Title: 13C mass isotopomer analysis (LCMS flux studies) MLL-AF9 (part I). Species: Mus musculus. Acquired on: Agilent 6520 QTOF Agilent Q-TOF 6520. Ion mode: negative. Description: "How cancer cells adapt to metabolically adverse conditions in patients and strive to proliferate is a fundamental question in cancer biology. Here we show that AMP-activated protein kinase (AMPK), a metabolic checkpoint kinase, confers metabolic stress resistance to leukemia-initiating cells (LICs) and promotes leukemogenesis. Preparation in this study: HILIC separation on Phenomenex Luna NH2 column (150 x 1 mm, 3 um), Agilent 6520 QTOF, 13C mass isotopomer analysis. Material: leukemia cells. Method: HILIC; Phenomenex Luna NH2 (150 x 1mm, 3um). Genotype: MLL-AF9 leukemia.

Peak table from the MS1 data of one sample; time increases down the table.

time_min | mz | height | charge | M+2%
13.18 | 488.961 | 1.5e3 | - | -
13.18 | 227.982 | 1.4e3 | - | -
13.18 | 335.045 | 1.3e3 | - | -
13.19 | 538.032 | 1.2e3 | - | -
13.21 | 188.001 | 2.2e3 | - | -
13.23 | 227.985 | 1.7e3 | - | -
13.24 | 221.968 | 5.1e3 | - | -
13.26 | 225.985 | 3.5e3 | - | -
13.28 | 277.927 | 1.4e3 | - | -
13.31 | 559.472 | 1.3e3 | 1 | -
13.33 | 249.034 | 4.7e3 | - | -
13.33 | 388.131 | 2.5e3 | - | -
13.33 | 637.224 | 2.1e3 | - | -
13.33 | 517.269 | 1.5e3 | - | -
13.34 | 444.131 | 2.9e3 | - | -
13.34 | 399.051 | 2.0e3 | 1 | -
13.34 | 522.110 | 1.9e3 | - | -
13.34 | 304.063 | 1.4e3 | - | -
13.34 | 285.095 | 1.2e3 | - | -
13.36 | 234.925 | 1.9e3 | - | -
13.36 | 399.054 | 1.9e3 | - | -
13.36 | 233.925 | 1.7e3 | - | -
13.36 | 214.913 | 1.7e3 | - | -
13.36 | 173.958 | 1.3e3 | - | -
13.38 | 574.495 | 5.1e3 | 1 | 44
13.38 | 274.052 | 2.7e3 | - | -
13.38 | 276.931 | 2.3e3 | - | -
13.38 | 423.095 | 1.5e3 | - | -
13.38 | 356.992 | 1.2e3 | - | -
13.39 | 521.108 | 4.8e3 | - | -
13.41 | 345.089 | 4.2e3 | - | -
13.41 | 520.111 | 3.9e3 | - | -
13.41 | 515.281 | 1.5e3 | - | -
13.41 | 431.182 | 1.2e3 | - | -
13.43 | 317.095 | 1.6e3 | - | -
13.43 | 389.121 | 1.6e3 | - | -
13.43 | 543.284 | 1.2e3 | - | -
13.44 | 576.029 | 3.0e3 | 1 | 47
13.44 | 330.079 | 1.8e3 | - | -
13.44 | 261.056 | 1.4e3 | - | -
